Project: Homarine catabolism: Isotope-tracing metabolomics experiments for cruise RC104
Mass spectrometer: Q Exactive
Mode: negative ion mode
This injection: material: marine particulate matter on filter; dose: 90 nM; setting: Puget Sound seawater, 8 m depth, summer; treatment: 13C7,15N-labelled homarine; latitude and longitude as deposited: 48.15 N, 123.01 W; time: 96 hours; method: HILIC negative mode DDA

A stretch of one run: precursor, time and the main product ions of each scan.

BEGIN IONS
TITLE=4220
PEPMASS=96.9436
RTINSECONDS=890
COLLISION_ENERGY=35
79.956 100
END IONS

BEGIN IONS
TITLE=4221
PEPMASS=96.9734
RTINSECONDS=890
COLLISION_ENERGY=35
79.956 100
END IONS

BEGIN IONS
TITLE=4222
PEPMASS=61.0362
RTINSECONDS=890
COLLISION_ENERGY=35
60.992 100
END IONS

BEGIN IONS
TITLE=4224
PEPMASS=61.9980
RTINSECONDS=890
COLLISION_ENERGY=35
61.987 100
61.995 29
END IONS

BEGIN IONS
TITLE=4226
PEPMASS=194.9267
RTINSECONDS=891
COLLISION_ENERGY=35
96.959 100
END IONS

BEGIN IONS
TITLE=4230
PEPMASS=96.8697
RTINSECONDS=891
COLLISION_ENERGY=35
79.956 100
END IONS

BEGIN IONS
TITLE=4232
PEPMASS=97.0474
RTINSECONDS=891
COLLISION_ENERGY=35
79.956 100
END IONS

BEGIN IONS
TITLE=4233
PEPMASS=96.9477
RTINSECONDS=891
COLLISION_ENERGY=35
79.956 100
END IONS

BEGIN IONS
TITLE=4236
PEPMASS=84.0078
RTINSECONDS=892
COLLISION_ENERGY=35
54.968 76
57.033 100
61.917 83
END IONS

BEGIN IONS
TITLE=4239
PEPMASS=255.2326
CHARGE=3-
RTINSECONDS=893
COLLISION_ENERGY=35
156.926 2
174.937 5
216.896 1
218.042 2
234.907 1
236.883 4
236.904 1
255.233 100
END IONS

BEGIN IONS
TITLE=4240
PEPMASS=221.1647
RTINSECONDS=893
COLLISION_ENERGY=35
57.998 7
80.869 5
91.129 6
93.908 6
98.955 18
102.963 5
117.057 6
138.936 100
140.932 65
140.940 11
141.965 6
152.972 5
END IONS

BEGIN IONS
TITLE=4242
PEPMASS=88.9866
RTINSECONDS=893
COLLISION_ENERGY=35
59.013 15
60.992 100
61.895 9
74.993 10
88.987 70
END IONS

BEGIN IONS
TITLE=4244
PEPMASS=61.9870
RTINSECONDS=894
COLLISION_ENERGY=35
60.992 1
61.987 100
61.995 28
END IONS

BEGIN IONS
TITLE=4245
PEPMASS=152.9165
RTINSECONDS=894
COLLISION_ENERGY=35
152.917 100
END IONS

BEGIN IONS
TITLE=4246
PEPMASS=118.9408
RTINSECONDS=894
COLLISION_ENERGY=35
95.951 27
118.941 100
END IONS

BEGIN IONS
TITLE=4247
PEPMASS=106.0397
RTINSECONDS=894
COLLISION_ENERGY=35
59.995 1
64.018 11
65.013 14
79.029 1
106.040 100
END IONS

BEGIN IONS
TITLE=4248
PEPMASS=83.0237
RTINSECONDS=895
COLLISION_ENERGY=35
56.000 1
65.013 1
65.072 1
72.940 1
83.024 100
END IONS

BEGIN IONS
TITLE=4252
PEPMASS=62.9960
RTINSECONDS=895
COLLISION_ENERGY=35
62.996 100
END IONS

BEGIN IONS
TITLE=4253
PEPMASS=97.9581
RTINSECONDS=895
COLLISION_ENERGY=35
80.955 4
80.960 1
81.952 1
97.958 100
END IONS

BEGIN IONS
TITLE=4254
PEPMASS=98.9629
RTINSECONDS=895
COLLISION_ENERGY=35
81.952 100
END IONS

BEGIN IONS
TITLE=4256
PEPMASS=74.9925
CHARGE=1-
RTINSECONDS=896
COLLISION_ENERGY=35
59.966 1
74.993 100
END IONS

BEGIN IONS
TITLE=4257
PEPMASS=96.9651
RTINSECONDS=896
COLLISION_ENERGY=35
79.956 100
END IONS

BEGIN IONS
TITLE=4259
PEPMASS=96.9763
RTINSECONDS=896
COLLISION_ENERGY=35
79.956 100
END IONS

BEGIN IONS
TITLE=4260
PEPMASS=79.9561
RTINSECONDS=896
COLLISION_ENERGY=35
79.956 100
END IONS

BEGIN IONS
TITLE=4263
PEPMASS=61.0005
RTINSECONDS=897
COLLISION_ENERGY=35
60.992 100
END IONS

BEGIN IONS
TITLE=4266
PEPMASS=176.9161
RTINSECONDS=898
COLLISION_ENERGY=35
96.959 100
136.939 14
176.916 4
END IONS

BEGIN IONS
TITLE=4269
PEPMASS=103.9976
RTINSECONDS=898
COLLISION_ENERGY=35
51.636 6
55.778 5
60.008 100
69.509 6
69.566 6
69.592 7
69.627 7
72.576 7
75.915 7
83.151 6
87.208 6
91.482 6
END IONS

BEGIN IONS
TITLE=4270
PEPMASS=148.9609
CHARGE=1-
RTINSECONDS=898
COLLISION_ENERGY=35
71.990 2
74.993 58
87.007 2
106.040 5
148.961 100
END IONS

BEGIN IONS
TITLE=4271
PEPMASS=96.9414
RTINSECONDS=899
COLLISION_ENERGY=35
79.956 100
END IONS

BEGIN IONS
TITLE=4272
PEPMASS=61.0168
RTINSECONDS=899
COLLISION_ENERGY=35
60.992 100
END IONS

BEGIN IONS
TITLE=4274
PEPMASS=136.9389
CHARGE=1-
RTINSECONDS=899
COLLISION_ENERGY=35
136.939 100
END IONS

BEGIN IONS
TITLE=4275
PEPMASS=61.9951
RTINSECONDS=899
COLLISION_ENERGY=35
61.987 100
61.995 26
END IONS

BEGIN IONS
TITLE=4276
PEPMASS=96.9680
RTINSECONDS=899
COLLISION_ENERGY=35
79.956 100
END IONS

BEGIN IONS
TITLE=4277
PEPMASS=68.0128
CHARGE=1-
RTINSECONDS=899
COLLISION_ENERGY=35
50.002 33
60.979 1
65.997 3
68.013 100
END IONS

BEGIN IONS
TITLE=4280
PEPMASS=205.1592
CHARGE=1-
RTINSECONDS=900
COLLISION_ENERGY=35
67.029 1
136.939 1
189.128 1
205.159 100
END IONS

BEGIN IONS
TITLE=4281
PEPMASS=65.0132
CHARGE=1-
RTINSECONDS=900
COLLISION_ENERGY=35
64.005 2
64.969 1
65.013 100
END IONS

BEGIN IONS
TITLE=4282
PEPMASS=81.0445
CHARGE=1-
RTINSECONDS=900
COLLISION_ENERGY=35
64.018 5
65.013 16
78.958 2
81.045 100
END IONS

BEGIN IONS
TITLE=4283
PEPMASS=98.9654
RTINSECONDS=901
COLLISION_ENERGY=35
81.952 20
98.963 100
END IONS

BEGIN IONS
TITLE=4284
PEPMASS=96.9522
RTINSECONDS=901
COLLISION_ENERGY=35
79.956 100
END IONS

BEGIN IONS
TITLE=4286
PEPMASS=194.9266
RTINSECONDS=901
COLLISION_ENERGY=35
96.959 100
194.929 2
END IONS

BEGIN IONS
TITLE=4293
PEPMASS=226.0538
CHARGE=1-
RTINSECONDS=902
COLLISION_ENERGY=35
57.033 98
63.961 2
64.969 3
89.924 2
92.049 7
93.033 3
141.000 28
145.171 2
152.917 8
156.011 100
158.928 2
205.894 3
218.227 10
226.054 58
END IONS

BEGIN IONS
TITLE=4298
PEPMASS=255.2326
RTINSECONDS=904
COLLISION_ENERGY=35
96.959 2
118.941 1
136.939 1
158.944 1
174.937 1
218.104 2
236.883 1
241.881 1
255.233 100
END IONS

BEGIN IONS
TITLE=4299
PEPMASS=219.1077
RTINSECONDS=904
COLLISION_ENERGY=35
96.959 56
98.955 31
98.963 5
136.939 31
138.936 100
200.933 2
END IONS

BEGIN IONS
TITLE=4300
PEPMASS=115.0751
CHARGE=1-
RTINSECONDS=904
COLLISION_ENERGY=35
59.013 10
71.013 15
71.049 15
73.039 16
74.993 19
95.874 5
97.028 7
115.075 100
END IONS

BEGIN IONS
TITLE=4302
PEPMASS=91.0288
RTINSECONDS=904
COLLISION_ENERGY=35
50.002 23
59.966 4
72.968 4
74.989 55
91.029 100
END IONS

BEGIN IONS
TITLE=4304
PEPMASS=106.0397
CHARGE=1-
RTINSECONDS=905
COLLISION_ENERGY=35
59.995 1
64.018 10
65.013 14
79.029 1
106.040 100
END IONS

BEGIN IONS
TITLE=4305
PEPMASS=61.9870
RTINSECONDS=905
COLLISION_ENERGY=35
61.987 100
61.995 25
END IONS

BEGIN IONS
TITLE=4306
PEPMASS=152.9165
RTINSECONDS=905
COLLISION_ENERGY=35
78.958 1
152.917 100
END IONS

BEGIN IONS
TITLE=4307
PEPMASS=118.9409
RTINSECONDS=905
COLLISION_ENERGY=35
91.029 1
95.951 30
118.941 100
END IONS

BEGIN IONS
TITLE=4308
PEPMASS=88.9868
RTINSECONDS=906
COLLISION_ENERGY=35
59.013 4
60.992 100
64.096 4
88.987 59
END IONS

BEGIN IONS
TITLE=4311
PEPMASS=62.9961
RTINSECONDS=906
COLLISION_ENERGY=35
62.996 100
END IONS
